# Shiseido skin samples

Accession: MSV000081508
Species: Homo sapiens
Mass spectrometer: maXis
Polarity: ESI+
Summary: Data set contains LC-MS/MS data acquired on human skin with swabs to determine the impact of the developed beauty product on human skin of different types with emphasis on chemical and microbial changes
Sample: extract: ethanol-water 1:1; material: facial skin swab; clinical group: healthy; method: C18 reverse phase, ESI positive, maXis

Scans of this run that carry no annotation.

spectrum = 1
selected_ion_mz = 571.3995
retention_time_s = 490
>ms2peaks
380.251(100.0),
525.341(100.0),
256.233(85.8),
353.313(84.0),
303.822(73.4),
525.286(70.8),
117.958(69.9),
415.285(65.4),
344.839(62.8),
279.902(61.9)
END

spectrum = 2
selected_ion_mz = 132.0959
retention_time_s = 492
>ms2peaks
115.965(100.0)
END

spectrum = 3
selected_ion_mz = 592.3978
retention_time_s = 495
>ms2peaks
175.133(100.0),
117.090(53.0),
157.121(45.6),
313.204(35.8),
215.162(30.2),
307.222(29.1),
81.031(26.4),
177.121(26.0),
251.080(25.0),
227.025(24.6)
END

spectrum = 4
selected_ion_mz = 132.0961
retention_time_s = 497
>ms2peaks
109.513(100.0),
99.510(96.3),
109.013(78.5),
108.520(55.8),
115.964(43.6),
75.415(11.7)
END

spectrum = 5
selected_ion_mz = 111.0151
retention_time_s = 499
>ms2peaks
101.011(100.0),
109.078(31.1)
END

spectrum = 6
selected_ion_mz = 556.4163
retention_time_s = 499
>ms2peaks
334.270(100.0),
308.224(55.1),
554.366(52.3),
339.289(45.8),
388.213(44.9),
553.872(43.5),
473.978(40.2),
248.112(39.7),
345.191(39.3),
470.061(37.9)
END

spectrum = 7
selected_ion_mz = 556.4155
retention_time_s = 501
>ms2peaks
413.263(100.0),
133.088(92.1),
151.982(70.0),
166.100(64.2),
169.120(59.5),
415.268(57.9),
235.113(55.3),
151.092(52.1),
258.174(51.6),
379.155(45.3)
END

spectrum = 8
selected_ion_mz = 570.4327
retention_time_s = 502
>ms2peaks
413.264(100.0),
179.099(89.7),
323.195(71.2),
306.134(69.2),
299.056(65.8),
477.261(65.8),
98.092(64.4),
533.406(62.3),
119.103(54.1),
203.184(52.7)
END

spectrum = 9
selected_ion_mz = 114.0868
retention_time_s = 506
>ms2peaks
114.091(100.0),
114.028(20.6)
END

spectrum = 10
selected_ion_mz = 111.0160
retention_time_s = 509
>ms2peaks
100.957(100.0),
109.019(79.0),
92.941(67.8),
98.963(50.4)
END

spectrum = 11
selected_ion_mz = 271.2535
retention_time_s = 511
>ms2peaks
196.212(100.0),
127.068(78.9),
211.148(66.7)
END

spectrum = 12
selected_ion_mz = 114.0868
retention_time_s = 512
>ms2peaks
114.090(100.0)
END

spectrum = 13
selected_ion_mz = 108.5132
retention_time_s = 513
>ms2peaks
106.568(100.0)
END

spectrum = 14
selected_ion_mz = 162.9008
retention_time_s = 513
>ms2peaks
117.958(100.0)
END

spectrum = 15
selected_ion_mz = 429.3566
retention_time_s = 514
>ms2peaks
121.099(100.0),
336.324(82.9),
384.745(78.8),
411.352(78.8),
393.348(67.5),
163.111(63.4),
261.093(62.6),
380.908(59.4),
412.367(52.8),
285.778(49.6)
END

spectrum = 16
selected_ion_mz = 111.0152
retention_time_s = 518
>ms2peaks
100.011(100.0),
85.036(67.6)
END

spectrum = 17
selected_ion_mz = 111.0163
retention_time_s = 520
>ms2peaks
100.011(100.0),
109.019(72.1),
93.042(46.7),
106.013(46.2),
91.024(10.8)
END

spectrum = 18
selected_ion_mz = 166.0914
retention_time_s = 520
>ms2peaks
124.085(100.0),
82.069(94.9),
125.080(89.0)
END

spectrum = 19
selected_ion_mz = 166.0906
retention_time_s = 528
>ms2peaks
124.086(100.0),
125.080(39.3),
148.084(35.7)
END

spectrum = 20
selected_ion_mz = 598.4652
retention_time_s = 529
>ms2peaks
346.232(100.0),
445.283(86.2),
135.052(85.2),
311.261(85.2),
85.099(84.2),
366.401(84.2),
595.282(81.2),
410.415(78.2),
539.303(78.2),
537.544(77.2)
END

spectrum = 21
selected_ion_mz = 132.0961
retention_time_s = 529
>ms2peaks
86.093(100.0),
86.110(23.6),
110.013(23.4),
115.968(22.0)
END

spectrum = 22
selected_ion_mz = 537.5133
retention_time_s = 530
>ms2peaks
282.279(100.0),
299.305(33.9),
281.288(20.3),
283.288(19.9),
499.281(8.8),
195.958(7.1),
299.042(7.0),
312.268(6.8),
366.174(6.0),
477.285(5.8)
END

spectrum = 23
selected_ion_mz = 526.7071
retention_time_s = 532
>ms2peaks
190.899(100.0),
495.819(35.7),
335.179(33.4),
511.008(28.6),
99.128(27.6),
195.118(26.0),
206.918(25.0),
228.013(22.4),
285.812(22.4),
342.769(18.8)
END

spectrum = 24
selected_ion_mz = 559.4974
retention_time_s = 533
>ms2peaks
478.982(100.0),
177.112(94.3),
297.281(86.8),
208.146(82.1),
541.295(78.3),
511.695(77.4),
123.039(72.6),
354.312(70.8),
459.268(70.8),
507.438(69.8)
END

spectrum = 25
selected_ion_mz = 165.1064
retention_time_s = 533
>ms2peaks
165.104(100.0),
149.066(23.0),
124.085(20.3),
107.058(16.7)
END

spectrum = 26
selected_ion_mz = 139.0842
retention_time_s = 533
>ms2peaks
95.060(100.0),
110.069(87.3),
80.946(63.7),
82.953(58.8)
END

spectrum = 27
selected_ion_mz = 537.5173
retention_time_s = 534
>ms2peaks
282.277(100.0),
283.282(19.4),
281.295(18.2),
299.305(17.8),
300.308(4.6),
310.314(2.4),
535.330(1.4),
254.244(1.4),
162.901(1.3),
470.858(1.3)
END

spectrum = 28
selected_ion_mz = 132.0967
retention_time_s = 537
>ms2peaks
86.095(100.0),
110.013(47.7),
86.035(40.5),
97.951(29.6)
END

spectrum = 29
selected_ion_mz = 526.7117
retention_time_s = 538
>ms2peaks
190.900(100.0),
132.988(38.9),
373.938(31.5),
195.109(30.2),
358.806(25.6),
290.159(22.5),
129.100(21.7),
319.028(19.7),
193.986(18.6),
322.138(18.3)
END

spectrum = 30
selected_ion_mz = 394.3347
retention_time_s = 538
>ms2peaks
322.255(100.0),
323.257(41.5),
300.865(20.4),
250.160(20.1),
293.098(16.6),
265.185(14.7),
160.022(14.3),
226.009(14.0),
275.110(13.3),
352.271(10.8)
END

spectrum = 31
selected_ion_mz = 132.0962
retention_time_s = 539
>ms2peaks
86.096(100.0),
132.099(45.9),
118.968(20.0),
116.972(16.9)
END

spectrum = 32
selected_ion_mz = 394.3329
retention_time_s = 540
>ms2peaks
323.254(100.0),
322.250(79.7),
235.880(25.2),
237.152(24.9),
355.934(21.3),
250.158(20.1),
377.301(20.1),
273.104(17.9),
107.973(15.9),
251.170(15.6)
END

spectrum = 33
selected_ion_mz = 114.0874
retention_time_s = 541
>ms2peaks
96.081(100.0)
END

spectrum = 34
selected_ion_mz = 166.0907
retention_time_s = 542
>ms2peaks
124.085(100.0),
125.080(41.3),
105.982(9.9)
END

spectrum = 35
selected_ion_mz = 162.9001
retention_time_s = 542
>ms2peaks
115.958(100.0)
END

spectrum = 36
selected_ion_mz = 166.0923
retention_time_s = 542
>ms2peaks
125.080(100.0),
124.086(76.5),
125.040(60.9),
149.078(56.5)
END

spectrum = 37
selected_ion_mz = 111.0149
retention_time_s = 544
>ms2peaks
102.061(100.0)
END

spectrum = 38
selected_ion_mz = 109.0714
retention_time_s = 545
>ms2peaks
98.962(100.0),
99.512(95.1),
96.853(90.2),
100.151(35.3)
END

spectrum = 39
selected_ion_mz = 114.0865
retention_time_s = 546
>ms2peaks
97.061(100.0),
97.026(83.6)
END

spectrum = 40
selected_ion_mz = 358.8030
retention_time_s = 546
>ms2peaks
190.902(100.0),
191.899(64.2),
163.075(26.6),
263.242(17.8),
270.275(17.6),
357.214(15.2),
247.112(13.9),
180.949(11.5),
208.907(11.3),
211.092(9.9)
END

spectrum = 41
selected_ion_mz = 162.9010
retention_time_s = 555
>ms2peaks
162.905(100.0),
123.075(36.0),
114.952(26.6)
END

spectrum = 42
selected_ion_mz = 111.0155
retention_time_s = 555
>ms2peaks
106.014(100.0),
98.007(99.2)
END

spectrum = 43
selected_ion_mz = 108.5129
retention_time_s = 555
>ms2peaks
108.057(100.0),
108.077(82.1)
END

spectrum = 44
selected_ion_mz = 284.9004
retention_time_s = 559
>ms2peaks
261.893(100.0),
148.962(97.1),
245.891(80.8),
119.058(73.4),
98.960(71.9),
259.903(70.4),
240.871(65.2),
244.128(64.5),
238.879(60.0),
258.135(55.6)
END

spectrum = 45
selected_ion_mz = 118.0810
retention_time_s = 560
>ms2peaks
108.516(100.0)
END

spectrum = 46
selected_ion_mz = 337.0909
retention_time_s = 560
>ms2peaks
123.037(100.0),
321.166(100.0),
180.108(87.7),
319.209(84.9),
277.218(69.8),
331.897(46.6),
335.215(20.5)
END

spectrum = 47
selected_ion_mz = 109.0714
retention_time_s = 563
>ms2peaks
109.073(100.0),
108.113(17.5),
109.281(4.5),
109.108(2.1)
END

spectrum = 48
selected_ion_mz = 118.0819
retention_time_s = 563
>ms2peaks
115.965(100.0),
85.992(17.3)
END

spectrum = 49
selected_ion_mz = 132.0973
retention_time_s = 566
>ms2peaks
99.511(100.0),
108.516(66.3),
132.099(40.2),
117.957(24.2),
116.968(17.2)
END

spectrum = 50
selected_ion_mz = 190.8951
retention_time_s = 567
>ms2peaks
172.978(100.0),
148.084(94.7),
150.103(75.8),
167.966(69.5),
169.079(28.4)
END

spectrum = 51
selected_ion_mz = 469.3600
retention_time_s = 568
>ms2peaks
134.037(100.0),
104.969(66.6),
173.013(53.8),
415.098(43.2),
439.292(41.7),
443.725(31.8),
285.979(14.4),
353.704(14.4)
END

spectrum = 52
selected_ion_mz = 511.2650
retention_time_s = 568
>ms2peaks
142.938(100.0),
160.949(24.9),
144.940(7.8),
342.904(5.7),
453.165(5.4),
316.079(5.2),
469.390(5.2),
343.021(5.0),
158.961(4.9),
469.368(4.8)
END

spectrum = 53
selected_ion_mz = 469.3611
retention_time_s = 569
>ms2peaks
344.823(100.0),
428.950(93.7),
336.803(71.2),
450.318(61.3),
100.110(49.6),
113.932(16.2),
140.007(16.2)
END

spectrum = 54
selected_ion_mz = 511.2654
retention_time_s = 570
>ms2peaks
142.937(100.0),
160.949(10.1),
142.978(3.5),
144.940(3.2),
143.936(2.1),
456.050(2.1),
323.139(1.9),
142.897(1.6),
285.870(1.5),
123.081(1.4)
END

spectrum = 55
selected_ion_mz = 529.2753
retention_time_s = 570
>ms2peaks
142.937(100.0),
511.279(83.1),
160.947(24.9),
285.248(14.6),
243.232(10.9),
493.431(10.5),
81.026(10.4),
240.993(10.1),
144.929(9.6),
208.910(8.8)
END

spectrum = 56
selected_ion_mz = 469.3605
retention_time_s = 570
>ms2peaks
287.173(100.0),
241.993(60.1),
180.183(48.7),
123.117(46.6),
158.984(39.9),
190.900(37.2),
174.123(12.2)
END

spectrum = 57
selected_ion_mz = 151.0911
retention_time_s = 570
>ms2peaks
151.091(100.0),
118.964(30.9),
94.037(28.3),
94.076(24.6),
125.092(24.3),
107.060(24.0),
109.073(14.9)
END

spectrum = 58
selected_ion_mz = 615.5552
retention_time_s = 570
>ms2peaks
223.019(100.0),
610.437(98.3),
234.177(90.5),
562.395(86.1),
533.387(85.2),
87.088(84.4),
408.299(79.2),
258.976(77.4),
180.917(76.5),
265.152(74.0)
END

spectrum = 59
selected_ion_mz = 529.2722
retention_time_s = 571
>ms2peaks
142.937(100.0),
511.280(53.7),
144.936(24.5),
512.286(24.3),
513.279(21.1),
158.908(11.8),
527.406(9.5),
360.943(9.3),
226.949(8.8),
160.945(8.4)
END

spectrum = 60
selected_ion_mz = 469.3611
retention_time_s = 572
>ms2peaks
461.265(100.0),
410.176(98.4),
295.176(96.7),
403.868(83.9),
467.836(83.9),
466.731(59.6),
300.959(54.8)
END

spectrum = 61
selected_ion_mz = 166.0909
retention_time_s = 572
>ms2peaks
124.091(100.0)
END

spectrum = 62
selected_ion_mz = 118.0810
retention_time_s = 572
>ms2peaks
118.085(100.0),
76.072(9.6),
81.082(3.2)
END

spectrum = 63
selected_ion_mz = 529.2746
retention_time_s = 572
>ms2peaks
142.937(100.0),
511.282(93.5),
513.280(26.7),
527.245(13.9),
512.293(13.5),
160.946(12.4),
304.991(11.4),
486.366(9.3),
210.916(8.9),
314.860(8.3)
END

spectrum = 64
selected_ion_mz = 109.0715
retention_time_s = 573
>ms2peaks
109.078(100.0)
END

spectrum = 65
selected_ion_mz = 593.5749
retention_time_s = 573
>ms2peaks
310.312(100.0),
311.320(67.0),
327.339(59.1),
547.224(43.7),
591.506(37.4),
237.112(34.0),
547.426(29.6),
328.335(27.4),
255.147(25.2),
369.353(25.2)
END

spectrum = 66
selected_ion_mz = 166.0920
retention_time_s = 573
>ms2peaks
166.095(100.0),
148.087(25.6),
123.075(25.1),
125.081(22.6),
124.084(21.8),
149.078(15.9)
END

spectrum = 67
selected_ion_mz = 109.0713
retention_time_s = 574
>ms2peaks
109.075(100.0),
109.164(14.3)
END

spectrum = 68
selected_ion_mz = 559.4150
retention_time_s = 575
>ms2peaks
117.089(100.0),
176.132(73.2),
158.962(69.9),
527.514(62.7),
333.168(59.5),
157.120(56.2),
279.175(55.5),
429.280(55.5),
430.289(53.6),
498.835(53.6)
END

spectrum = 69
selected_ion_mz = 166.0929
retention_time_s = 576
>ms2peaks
125.084(100.0),
149.069(94.4),
124.087(52.6)
END

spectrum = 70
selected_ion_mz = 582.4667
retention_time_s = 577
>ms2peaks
164.920(100.0),
334.278(46.7),
325.283(34.6),
223.110(34.4),
568.696(31.6),
107.964(26.9),
205.094(26.1),
311.263(26.1),
107.091(22.5),
142.940(22.5)
END

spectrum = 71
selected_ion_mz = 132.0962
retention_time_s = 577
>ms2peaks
99.512(100.0),
86.098(48.3),
100.515(35.4),
117.958(29.2),
90.506(25.8),
108.519(25.8),
117.521(5.9),
124.430(5.3),
82.379(5.1)
END

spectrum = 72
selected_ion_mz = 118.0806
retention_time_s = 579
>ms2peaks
118.084(100.0),
118.107(20.2),
117.061(15.9),
117.018(8.1)
END

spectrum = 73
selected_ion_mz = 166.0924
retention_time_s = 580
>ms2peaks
148.086(100.0)
END

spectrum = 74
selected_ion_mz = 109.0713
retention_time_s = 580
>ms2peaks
109.075(100.0)
END

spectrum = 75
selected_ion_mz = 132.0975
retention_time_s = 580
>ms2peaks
86.096(100.0),
114.954(51.3),
122.021(27.8),
111.018(27.0)
END

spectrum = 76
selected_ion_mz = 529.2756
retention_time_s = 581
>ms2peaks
142.938(100.0),
511.279(51.7),
512.277(28.8),
190.902(23.2),
160.950(20.9),
513.275(11.4),
90.975(9.7),
487.367(9.6),
162.912(9.5),
299.250(8.9)
END

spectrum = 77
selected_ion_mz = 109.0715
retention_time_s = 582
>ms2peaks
109.075(100.0),
99.510(13.4)
END

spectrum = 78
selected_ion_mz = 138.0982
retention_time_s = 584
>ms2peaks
138.100(100.0),
138.065(30.9),
138.125(14.0),
137.070(13.4)
END

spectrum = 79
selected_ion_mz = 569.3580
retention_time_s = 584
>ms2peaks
164.918(100.0),
200.899(52.5),
202.891(49.4),
457.269(25.7),
182.957(20.1),
176.063(18.7),
552.740(18.3),
353.798(16.8),
334.833(15.8),
345.123(15.4)
END

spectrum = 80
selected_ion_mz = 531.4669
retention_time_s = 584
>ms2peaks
142.940(100.0),
511.293(40.6),
160.953(27.3),
512.279(25.4),
87.055(24.0),
514.967(20.7),
226.955(20.0),
196.882(18.9),
529.398(18.6),
528.184(18.4)
END

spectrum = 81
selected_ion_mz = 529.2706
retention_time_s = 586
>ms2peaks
142.937(100.0),
511.271(28.3),
178.958(26.6),
226.893(26.6),
300.880(24.8),
165.086(24.1),
125.130(20.3),
208.952(19.8),
209.914(19.5),
334.137(19.3)
END

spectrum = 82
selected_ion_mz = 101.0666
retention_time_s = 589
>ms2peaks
101.069(100.0)
END

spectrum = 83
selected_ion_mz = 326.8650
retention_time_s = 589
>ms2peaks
158.966(100.0),
214.049(22.5),
292.958(21.8),
90.982(20.5),
134.997(20.5),
269.103(20.5),
283.895(20.0),
192.870(19.8),
159.012(13.7),
325.193(12.9)
END

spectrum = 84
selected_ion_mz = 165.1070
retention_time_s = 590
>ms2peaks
125.073(100.0),
124.094(75.2)
END

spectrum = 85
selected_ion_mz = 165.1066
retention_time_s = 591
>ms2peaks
149.071(100.0),
148.089(93.5),
124.088(72.8),
124.110(71.7),
149.091(71.7),
146.971(67.4),
123.099(66.3),
85.084(19.6)
END

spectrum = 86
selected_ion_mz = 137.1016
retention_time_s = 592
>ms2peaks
95.062(100.0)
END

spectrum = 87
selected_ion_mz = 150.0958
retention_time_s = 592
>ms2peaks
150.097(100.0),
109.080(77.3)
END

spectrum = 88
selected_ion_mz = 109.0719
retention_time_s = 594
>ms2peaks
109.075(100.0),
100.507(21.6)
END

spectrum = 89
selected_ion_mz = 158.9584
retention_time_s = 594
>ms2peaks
90.974(100.0),
142.126(4.7)
END

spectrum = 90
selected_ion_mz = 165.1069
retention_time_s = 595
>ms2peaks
165.110(100.0),
124.086(24.2),
83.060(9.5),
125.080(9.1),
149.078(7.6),
139.096(7.1),
123.088(5.5),
148.085(3.1),
163.119(1.6)
END

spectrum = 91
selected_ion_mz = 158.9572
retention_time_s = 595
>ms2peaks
90.978(100.0),
137.965(10.5)
END

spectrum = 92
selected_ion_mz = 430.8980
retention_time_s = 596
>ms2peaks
226.948(100.0),
429.233(14.8),
247.965(11.4),
361.804(10.6),
428.229(9.6),
429.314(9.5),
250.150(8.6),
294.942(8.6),
403.837(7.9),
158.965(7.0)
END

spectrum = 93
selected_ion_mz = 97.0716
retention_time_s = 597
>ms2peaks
97.075(100.0),
79.274(3.1)
END

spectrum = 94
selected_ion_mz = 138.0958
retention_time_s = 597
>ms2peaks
94.075(100.0)
END

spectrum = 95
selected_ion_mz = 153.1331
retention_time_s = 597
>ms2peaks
95.060(100.0),
96.044(86.3),
109.076(75.5),
136.088(71.9),
113.090(69.8),
111.064(66.9),
94.027(61.9),
135.951(61.9),
108.080(59.0)
END

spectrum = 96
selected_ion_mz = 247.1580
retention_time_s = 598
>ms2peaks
124.085(100.0),
125.088(16.8),
189.107(12.5),
225.958(12.5),
148.089(11.5),
207.145(11.5),
214.950(10.4),
148.070(9.3),
177.098(8.7),
189.075(7.5)
END

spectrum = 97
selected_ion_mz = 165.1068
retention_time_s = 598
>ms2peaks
152.973(100.0),
118.966(90.6),
84.959(74.4),
145.955(71.7),
116.949(66.0),
124.084(58.6),
125.074(58.6),
134.960(55.0),
88.951(50.8),
162.003(47.7)
END

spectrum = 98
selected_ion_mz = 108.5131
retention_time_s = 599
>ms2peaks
98.013(100.0),
87.003(50.8),
96.006(46.4),
95.010(40.8),
89.959(36.1),
90.946(36.1),
77.998(34.7),
97.008(32.2),
100.012(30.6),
100.957(23.3)
END

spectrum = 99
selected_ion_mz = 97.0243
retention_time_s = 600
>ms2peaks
87.004(100.0),
90.944(18.5),
77.995(10.9)
END
